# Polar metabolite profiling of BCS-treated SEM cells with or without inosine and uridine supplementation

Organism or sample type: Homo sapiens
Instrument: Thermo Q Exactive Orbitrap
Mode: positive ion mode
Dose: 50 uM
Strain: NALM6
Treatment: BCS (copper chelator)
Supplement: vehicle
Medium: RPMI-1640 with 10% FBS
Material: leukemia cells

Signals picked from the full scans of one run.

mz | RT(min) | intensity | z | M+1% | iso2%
116.079 | 6.10 | 3.5e5 | - | - | -
387.103 | 6.10 | 3.3e5 | - | - | -
653.103 | 6.10 | 2.9e5 | - | - | -
217.118 | 6.10 | 2.4e5 | - | - | -
575.129 | 6.10 | 2.2e5 | - | - | -
116.061 | 6.10 | 2.2e5 | - | - | -
480.115 | 6.10 | 2.0e5 | - | - | -
354.984 | 6.10 | 1.6e5 | - | - | -
205.082 | 6.10 | 1.6e5 | - | - | -
200.055 | 6.10 | 1.5e5 | - | - | -
345.165 | 6.10 | 1.5e5 | - | - | -
272.076 | 6.10 | 1.5e5 | - | - | -
190.071 | 6.10 | 1.3e5 | - | - | -
213.087 | 6.10 | 1.2e5 | - | - | -
124.063 | 6.10 | 1.2e5 | - | - | -
141.139 | 6.10 | 8.9e4 | - | - | -
303.082 | 6.12 | 8.6e5 | - | - | -
182.048 | 6.12 | 4.3e5 | - | - | -
190.107 | 6.12 | 3.2e5 | - | - | -
244.081 | 6.12 | 3.2e5 | - | - | -
230.066 | 6.12 | 2.2e5 | - | - | -
244.094 | 6.12 | 2.1e5 | - | - | -
347.097 | 6.12 | 2.0e5 | - | - | -
306.081 | 6.12 | 2.0e5 | - | - | -
201.039 | 6.12 | 1.5e5 | - | - | -
155.010 | 6.12 | 1.3e5 | - | - | -
350.977 | 6.12 | 1.3e5 | - | - | -
577.413 | 6.12 | 9.8e4 | - | - | -
463.088 | 6.14 | 6.0e5 | - | - | -
233.065 | 6.14 | 5.5e5 | - | - | -
189.123 | 6.14 | 2.3e5 | - | - | -
232.093 | 6.14 | 1.5e5 | - | - | -
375.091 | 6.14 | 1.2e5 | - | - | -
245.076 | 6.14 | 1.1e5 | - | - | -
400.305 | 6.14 | 1.0e5 | - | - | -
388.253 | 6.14 | 9.8e4 | - | - | -
116.105 | 6.16 | 7.7e5 | - | - | -
202.071 | 6.16 | 6.2e5 | - | - | -
167.081 | 6.16 | 3.7e5 | - | - | -
164.092 | 6.16 | 2.1e5 | - | - | -
158.027 | 6.16 | 2.0e5 | - | - | -
462.091 | 6.16 | 1.8e5 | - | - | -
539.007 | 6.16 | 1.7e5 | - | - | -
277.055 | 6.16 | 1.6e5 | - | - | -
187.071 | 6.16 | 1.5e5 | - | - | -
352.104 | 6.16 | 1.5e5 | - | - | -
357.081 | 6.16 | 1.4e5 | - | - | -
501.390 | 6.18 | 2.3e5 | - | - | -
708.488 | 6.18 | 1.8e5 | - | - | -
258.060 | 6.18 | 1.2e5 | - | - | -
152.034 | 6.18 | 1.2e5 | - | - | -
344.133 | 6.20 | 2.7e5 | - | - | -
518.369 | 6.20 | 2.0e5 | - | - | -
124.039 | 6.20 | 1.3e5 | - | - | -
126.055 | 6.20 | 1.3e5 | - | - | -
354.103 | 6.20 | 9.6e4 | - | - | -
424.089 | 6.22 | 4.8e5 | - | - | -
217.082 | 6.22 | 4.5e5 | - | - | -
116.038 | 6.22 | 4.3e5 | - | - | -
320.078 | 6.22 | 3.8e5 | - | - | -
263.089 | 6.22 | 2.8e5 | - | - | -
228.086 | 6.22 | 2.8e5 | - | - | -
113.023 | 6.22 | 2.7e5 | - | - | -
85.028 | 6.22 | 2.2e5 | - | - | -
304.066 | 6.22 | 2.1e5 | - | - | -
424.108 | 6.22 | 1.6e5 | - | - | -
242.066 | 6.22 | 1.6e5 | - | - | -
324.092 | 6.22 | 1.2e5 | - | - | -
160.097 | 6.22 | 1.0e5 | - | - | -
243.050 | 6.24 | 3.8e5 | - | - | -
441.103 | 6.24 | 2.9e5 | - | - | -
438.378 | 6.24 | 2.5e5 | - | - | -
444.332 | 6.24 | 2.4e5 | - | - | -
359.253 | 6.24 | 2.2e5 | - | - | -
526.431 | 6.24 | 2.0e5 | - | - | -
452.135 | 6.24 | 1.9e5 | - | - | -
271.062 | 6.24 | 1.6e5 | - | - | -
167.034 | 6.24 | 1.6e5 | - | - | -
533.131 | 6.24 | 1.5e5 | - | - | -
395.995 | 6.24 | 1.5e5 | - | - | -
84.508 | 6.24 | 1.4e5 | - | - | -
103.039 | 6.25 | 3.4e5 | - | - | -
155.034 | 6.25 | 2.2e5 | - | - | -
263.191 | 6.25 | 1.8e5 | - | - | -
344.227 | 6.25 | 1.5e5 | - | - | -
578.053 | 6.25 | 1.4e5 | - | - | -
420.319 | 6.25 | 1.3e5 | - | - | -
187.181 | 6.25 | 1.2e5 | - | - | -
155.107 | 6.25 | 1.2e5 | - | - | -
321.128 | 6.27 | 7.6e5 | - | - | -
384.152 | 6.27 | 6.5e5 | - | - | -
164.055 | 6.27 | 4.2e5 | - | - | -
142.096 | 6.27 | 3.4e5 | - | - | -
488.358 | 6.27 | 2.7e5 | - | - | -
192.105 | 6.27 | 2.2e5 | - | - | -
447.054 | 6.27 | 1.8e5 | - | - | -
97.028 | 6.27 | 1.4e5 | - | - | -
184.085 | 6.27 | 1.1e5 | - | - | -
221.113 | 6.29 | 5.4e5 | - | - | -
91.054 | 6.29 | 2.5e5 | - | - | -
462.162 | 6.29 | 1.7e5 | - | - | -
182.073 | 6.29 | 1.6e5 | - | - | -
681.028 | 6.29 | 1.5e5 | - | - | -
852.886 | 6.29 | 1.4e5 | - | - | -
386.168 | 6.29 | 1.2e5 | - | - | -
149.044 | 6.31 | 3.3e5 | - | - | -
141.018 | 6.31 | 3.1e5 | - | - | -
144.096 | 6.31 | 2.7e5 | - | - | -
710.997 | 6.31 | 1.8e5 | - | - | -
155.045 | 6.31 | 1.7e5 | - | - | -
73.028 | 6.31 | 1.6e5 | - | - | -
266.084 | 6.31 | 1.4e5 | - | - | -
248.076 | 6.31 | 1.4e5 | - | - | -
455.180 | 6.31 | 1.2e5 | - | - | -
518.257 | 6.31 | 1.0e5 | - | - | -
119.049 | 6.33 | 9.0e5 | - | - | -
147.044 | 6.33 | 8.3e5 | - | - | -
836.913 | 6.33 | 4.2e5 | 1 | 48 | -
209.044 | 6.33 | 3.7e5 | - | - | -
241.117 | 6.33 | 3.5e5 | - | - | -
112.039 | 6.33 | 3.4e5 | - | - | -
183.029 | 6.33 | 2.7e5 | - | - | -
201.051 | 6.33 | 2.1e5 | - | - | -
129.064 | 6.33 | 2.0e5 | - | - | -
127.061 | 6.33 | 1.7e5 | - | - | -
752.556 | 6.33 | 1.6e5 | - | - | -
280.074 | 6.33 | 1.5e5 | - | - | -
468.388 | 6.33 | 1.5e5 | - | - | -
515.120 | 6.33 | 1.4e5 | - | - | -
747.608 | 6.33 | 1.3e5 | - | - | -
127.076 | 6.35 | 6.5e5 | - | - | -
87.044 | 6.35 | 2.9e5 | - | - | -
118.065 | 6.35 | 2.5e5 | - | - | -
262.063 | 6.35 | 2.2e5 | - | - | -
288.076 | 6.35 | 2.0e5 | - | - | -
170.096 | 6.35 | 1.4e5 | - | - | -
124.039 | 6.35 | 1.4e5 | - | - | -
308.133 | 6.35 | 1.4e5 | - | - | -
113.107 | 6.35 | 1.4e5 | - | - | -
71.013 | 6.35 | 1.3e5 | - | - | -
179.034 | 6.35 | 1.2e5 | - | - | -
90.091 | 6.37 | 7.2e5 | - | - | -
323.108 | 6.37 | 5.4e5 | - | - | -
555.112 | 6.37 | 3.3e5 | - | - | -
301.053 | 6.37 | 3.0e5 | - | - | -
173.081 | 6.37 | 2.9e5 | - | - | -
151.096 | 6.37 | 2.0e5 | - | - | -
440.943 | 6.37 | 1.7e5 | - | - | -
124.047 | 6.37 | 1.7e5 | - | - | -
203.055 | 6.37 | 1.6e5 | - | - | -
485.071 | 6.37 | 1.4e5 | - | - | -
194.113 | 6.37 | 1.4e5 | - | - | -
767.576 | 6.37 | 1.2e5 | - | - | -
795.607 | 6.37 | 1.2e5 | - | - | -
179.064 | 6.37 | 1.0e5 | - | - | -
289.072 | 6.39 | 7.1e5 | - | - | -
156.074 | 6.39 | 4.1e5 | - | - | -
274.103 | 6.39 | 2.8e5 | - | - | -
173.044 | 6.39 | 2.0e5 | - | - | -
198.048 | 6.39 | 1.5e5 | - | - | -
630.048 | 6.39 | 1.1e5 | - | - | -
81.045 | 6.39 | 1.1e5 | - | - | -
389.120 | 6.41 | 6.6e5 | - | - | -
162.040 | 6.41 | 5.1e5 | - | - | -
215.175 | 6.41 | 4.3e5 | - | - | -
367.049 | 6.41 | 4.2e5 | - | - | -
309.227 | 6.41 | 3.2e5 | - | - | -
383.137 | 6.41 | 2.9e5 | - | - | -
234.077 | 6.41 | 2.7e5 | - | - | -
185.044 | 6.41 | 1.9e5 | - | - | -
302.243 | 6.41 | 1.6e5 | - | - | -
202.180 | 6.41 | 1.5e5 | - | - | -
114.066 | 6.41 | 1.4e5 | - | - | -
341.145 | 6.41 | 1.3e5 | - | - | -
198.089 | 6.41 | 1.3e5 | - | - | -
319.063 | 6.43 | 4.6e5 | - | - | -
399.146 | 6.43 | 4.3e5 | - | - | -
325.123 | 6.43 | 2.4e5 | - | - | -
230.175 | 6.43 | 1.5e5 | - | - | -
366.053 | 6.43 | 1.5e5 | - | - | -
665.464 | 6.43 | 1.3e5 | - | - | -
814.628 | 6.43 | 1.3e5 | - | - | -
188.128 | 6.43 | 1.1e5 | - | - | -
316.113 | 6.43 | 1.1e5 | - | - | -
814.462 | 6.45 | 3.4e5 | 1 | 63 | -
394.170 | 6.45 | 3.0e5 | - | - | -
206.066 | 6.45 | 2.2e5 | - | - | -
194.102 | 6.45 | 2.1e5 | - | - | -
314.146 | 6.45 | 1.5e5 | - | - | -
246.061 | 6.45 | 1.3e5 | - | - | -
228.058 | 6.45 | 1.2e5 | - | - | -
161.092 | 6.45 | 1.0e5 | - | - | -
445.177 | 6.45 | 1.0e5 | - | - | -
119.034 | 6.47 | 2.4e5 | - | - | -
146.081 | 6.47 | 2.2e5 | - | - | -
184.060 | 6.47 | 1.5e5 | - | - | -
836.613 | 6.47 | 1.0e5 | - | - | -
262.092 | 6.49 | 4.2e5 | - | - | -
301.032 | 6.49 | 2.9e5 | - | - | -
426.124 | 6.49 | 2.3e5 | - | - | -
347.058 | 6.49 | 1.5e5 | - | - | -
447.055 | 6.49 | 9.5e4 | - | - | -
150.076 | 6.50 | 1.9e5 | - | - | -
101.071 | 6.50 | 1.8e5 | - | - | -
277.102 | 6.50 | 1.3e5 | - | - | -
400.305 | 6.50 | 1.2e5 | - | - | -
171.076 | 6.52 | 3.9e5 | - | - | -
231.030 | 6.52 | 2.5e5 | - | - | -
144.102 | 6.52 | 2.1e5 | - | - | -
270.118 | 6.52 | 1.4e5 | - | - | -
422.129 | 6.52 | 1.3e5 | - | - | -
272.076 | 6.52 | 9.5e4 | - | - | -
329.047 | 6.54 | 5.0e5 | - | - | -
385.128 | 6.54 | 2.7e5 | - | - | -
339.139 | 6.54 | 2.1e5 | - | - | -
437.092 | 6.54 | 1.5e5 | - | - | -
229.191 | 6.54 | 1.2e5 | - | - | -
398.129 | 6.54 | 1.2e5 | - | - | -
198.076 | 6.54 | 1.1e5 | - | - | -
142.086 | 6.54 | 1.1e5 | - | - | -
168.066 | 6.54 | 9.3e4 | - | - | -
173.092 | 6.56 | 8.5e5 | - | - | -
247.128 | 6.56 | 4.6e5 | - | - | -
246.001 | 6.56 | 3.2e5 | - | - | -
380.154 | 6.56 | 1.7e5 | - | - | -
304.066 | 6.56 | 1.3e5 | - | - | -
240.050 | 6.56 | 1.3e5 | - | - | -
139.039 | 6.56 | 1.1e5 | - | - | -
147.080 | 6.56 | 1.0e5 | - | - | -
196.060 | 6.56 | 8.0e4 | - | - | -
286.248 | 6.58 | 1.3e5 | - | - | -
112.076 | 6.58 | 1.3e5 | - | - | -
420.319 | 6.58 | 1.2e5 | - | - | -
274.092 | 6.58 | 1.0e5 | - | - | -
368.315 | 6.58 | 8.8e4 | - | - | -
175.123 | 6.58 | 8.3e4 | - | - | -
404.130 | 6.60 | 1.3e5 | - | - | -
315.174 | 6.60 | 1.0e5 | - | - | -
155.107 | 6.60 | 1.0e5 | - | - | -
202.082 | 6.60 | 9.9e4 | - | - | -
681.481 | 6.60 | 8.7e4 | - | - | -
280.102 | 6.62 | 3.8e5 | - | - | -
810.132 | 6.62 | 3.0e5 | 1 | 39 | -
213.123 | 6.62 | 2.2e5 | - | - | -
329.061 | 6.62 | 1.5e5 | - | - | -
168.069 | 6.62 | 1.3e5 | - | - | -
129.066 | 6.62 | 1.2e5 | - | - | -
333.062 | 6.62 | 1.1e5 | - | - | -
112.087 | 6.62 | 1.0e5 | - | - | -
242.175 | 6.62 | 9.9e4 | - | - | -
234.097 | 6.64 | 6.6e5 | - | - | -
244.129 | 6.64 | 3.5e5 | - | - | -
116.076 | 6.64 | 3.4e5 | - | - | -
191.102 | 6.64 | 3.0e5 | - | - | -
213.160 | 6.64 | 1.2e5 | - | - | -
168.049 | 6.68 | 1.9e5 | - | - | -
722.508 | 6.68 | 1.7e5 | - | - | -
252.071 | 6.68 | 1.5e5 | - | - | -
548.504 | 6.68 | 1.4e5 | - | - | -
438.220 | 6.68 | 1.2e5 | - | - | -
345.081 | 6.68 | 1.2e5 | - | - | -
461.206 | 6.68 | 9.5e4 | - | - | -
155.081 | 6.68 | 8.7e4 | - | - | -
232.081 | 6.70 | 8.6e5 | - | - | -
257.027 | 6.70 | 6.3e5 | - | - | -
256.092 | 6.70 | 1.9e5 | - | - | -
154.044 | 6.70 | 1.6e5 | - | - | -
176.139 | 6.70 | 1.3e5 | - | - | -
204.123 | 6.70 | 1.1e5 | - | - | -
187.180 | 6.70 | 9.6e4 | - | - | -
379.087 | 6.70 | 9.4e4 | - | - | -
148.097 | 6.72 | 3.4e5 | - | - | -
149.027 | 6.72 | 3.1e5 | - | - | -
215.055 | 6.72 | 2.4e5 | - | - | -
428.384 | 6.72 | 1.3e5 | - | - | -
245.113 | 6.72 | 1.1e5 | - | - | -
247.093 | 6.74 | 5.3e5 | - | - | -
178.144 | 6.74 | 2.2e5 | - | - | -
167.057 | 6.74 | 2.1e5 | - | - | -
307.113 | 6.74 | 1.5e5 | - | - | -
227.102 | 6.74 | 1.4e5 | - | - | -
277.199 | 6.74 | 1.1e5 | - | - | -
203.103 | 6.76 | 6.3e5 | - | - | -
138.055 | 6.76 | 1.4e5 | - | - | -
395.995 | 6.76 | 1.4e5 | - | - | -
140.071 | 6.76 | 1.3e5 | - | - | -
175.148 | 6.76 | 1.2e5 | - | - | -
279.118 | 6.76 | 1.2e5 | - | - | -
344.090 | 6.78 | 3.1e5 | - | - | -
412.389 | 6.78 | 2.1e5 | - | - | -
116.038 | 6.78 | 1.9e5 | - | - | -
164.143 | 6.78 | 1.7e5 | - | - | -
372.141 | 6.78 | 1.4e5 | - | - | -
282.058 | 6.78 | 1.2e5 | - | - | -
146.165 | 6.78 | 1.1e5 | - | - | -
270.315 | 6.78 | 1.0e5 | - | - | -
322.295 | 6.78 | 1.0e5 | - | - | -
445.382 | 6.79 | 1.7e5 | - | - | -
275.073 | 6.81 | 4.7e5 | - | - | -
186.076 | 6.81 | 3.3e5 | - | - | -
332.075 | 6.81 | 2.1e5 | - | - | -
236.014 | 6.81 | 1.2e5 | - | - | -
245.076 | 6.81 | 1.1e5 | - | - | -
251.046 | 6.81 | 1.1e5 | - | - | -
362.120 | 6.83 | 1.7e5 | - | - | -
364.124 | 6.83 | 1.3e5 | - | - | -
225.048 | 6.83 | 1.3e5 | - | - | -
398.129 | 6.83 | 1.2e5 | - | - | -
123.080 | 6.83 | 1.2e5 | - | - | -
396.199 | 6.83 | 9.3e4 | - | - | -
157.061 | 6.83 | 9.1e4 | - | - | -
137.035 | 6.85 | 2.8e5 | - | - | -
403.085 | 6.85 | 1.4e5 | - | - | -
224.113 | 6.85 | 1.3e5 | - | - | -
212.059 | 6.85 | 1.1e5 | - | - | -
518.256 | 6.85 | 1.1e5 | - | - | -
795.607 | 6.85 | 9.0e4 | - | - | -
88.112 | 6.87 | 6.7e5 | - | - | -
366.115 | 6.87 | 3.2e5 | - | - | -
173.021 | 6.87 | 3.0e5 | - | - | -
138.076 | 6.87 | 2.8e5 | - | - | -
98.984 | 6.87 | 2.0e5 | - | - | -
365.107 | 6.87 | 1.4e5 | - | - | -
188.176 | 6.87 | 1.4e5 | - | - | -
285.013 | 6.87 | 1.3e5 | - | - | -
380.118 | 6.87 | 1.2e5 | - | - | -
128.107 | 6.87 | 1.2e5 | - | - | -
796.618 | 6.87 | 1.1e5 | - | - | -
81.045 | 6.87 | 1.1e5 | - | - | -
815.696 | 6.87 | 9.8e4 | - | - | -
152.071 | 6.87 | 8.4e4 | - | - | -
666.131 | 6.89 | 6.1e5 | 1 | 25 | -
167.045 | 6.89 | 4.4e5 | - | - | -
438.100 | 6.89 | 4.2e5 | - | - | -
217.071 | 6.89 | 2.3e5 | - | - | -
294.116 | 6.89 | 1.4e5 | - | - | -
318.129 | 6.89 | 1.3e5 | - | - | -
264.088 | 6.89 | 1.3e5 | - | - | -
814.628 | 6.89 | 1.2e5 | - | - | -
775.602 | 6.89 | 1.1e5 | - | - | -
706.536 | 6.89 | 1.0e5 | - | - | -
370.331 | 6.89 | 1.0e5 | - | - | -
294.081 | 6.91 | 9.2e5 | 1 | 15 | -
173.056 | 6.91 | 6.5e5 | - | - | -
185.165 | 6.91 | 4.3e5 | - | - | -
248.076 | 6.91 | 3.7e5 | - | - | -
300.994 | 6.91 | 3.2e5 | - | - | -
156.077 | 6.91 | 3.1e5 | - | - | -
155.045 | 6.91 | 3.0e5 | - | - | -
288.119 | 6.91 | 2.7e5 | - | - | -
116.067 | 6.91 | 2.5e5 | - | - | -
172.060 | 6.91 | 2.4e5 | - | - | -
813.683 | 6.91 | 2.3e5 | - | - | -
354.140 | 6.91 | 2.2e5 | - | - | -
89.034 | 6.91 | 2.0e5 | - | - | -
245.194 | 6.91 | 1.9e5 | - | - | -
85.028 | 6.91 | 1.3e5 | - | - | -
126.055 | 6.91 | 1.2e5 | - | - | -
537.192 | 6.91 | 1.2e5 | - | - | -
136.039 | 6.91 | 1.2e5 | - | - | -
836.613 | 6.91 | 1.2e5 | - | - | -
259.092 | 6.91 | 1.2e5 | - | - | -
152.034 | 6.91 | 1.1e5 | - | - | -
143.154 | 6.91 | 1.1e5 | - | - | -
570.457 | 6.91 | 1.1e5 | - | - | -
170.096 | 6.91 | 1.1e5 | - | - | -
506.257 | 6.91 | 1.0e5 | - | - | -
260.076 | 6.93 | 5.4e5 | - | - | -
213.016 | 6.93 | 4.0e5 | - | - | -
305.001 | 6.93 | 3.5e5 | - | - | -
236.150 | 6.93 | 2.7e5 | - | - | -
164.995 | 6.93 | 2.4e5 | - | - | -
216.087 | 6.93 | 1.9e5 | - | - | -
311.108 | 6.93 | 1.9e5 | - | - | -
190.071 | 6.93 | 1.8e5 | - | - | -
156.065 | 6.93 | 1.8e5 | - | - | -
160.097 | 6.93 | 1.5e5 | - | - | -
187.071 | 6.93 | 1.5e5 | - | - | -
229.957 | 6.93 | 1.4e5 | - | - | -
231.145 | 6.93 | 1.2e5 | - | - | -
126.066 | 6.93 | 1.2e5 | - | - | -
168.077 | 6.93 | 1.1e5 | - | - | -
237.196 | 6.93 | 1.1e5 | - | - | -
236.076 | 6.95 | 7.5e5 | - | - | -
276.071 | 6.95 | 6.1e5 | - | - | -
331.043 | 6.95 | 3.7e5 | - | - | -
303.049 | 6.95 | 3.6e5 | - | - | -
119.086 | 6.95 | 2.2e5 | - | - | -
472.110 | 6.95 | 1.9e5 | - | - | -
244.081 | 6.95 | 1.7e5 | - | - | -
84.509 | 6.95 | 1.7e5 | - | - | -
160.060 | 6.95 | 1.7e5 | - | - | -
322.008 | 6.95 | 1.6e5 | - | - | -
284.097 | 6.95 | 1.5e5 | - | - | -
387.089 | 6.95 | 1.3e5 | - | - | -
292.113 | 6.95 | 1.2e5 | - | - | -
395.995 | 6.95 | 1.2e5 | - | - | -
188.055 | 6.95 | 1.1e5 | - | - | -
188.128 | 6.95 | 1.1e5 | - | - | -
298.093 | 6.97 | 5.1e5 | - | - | -
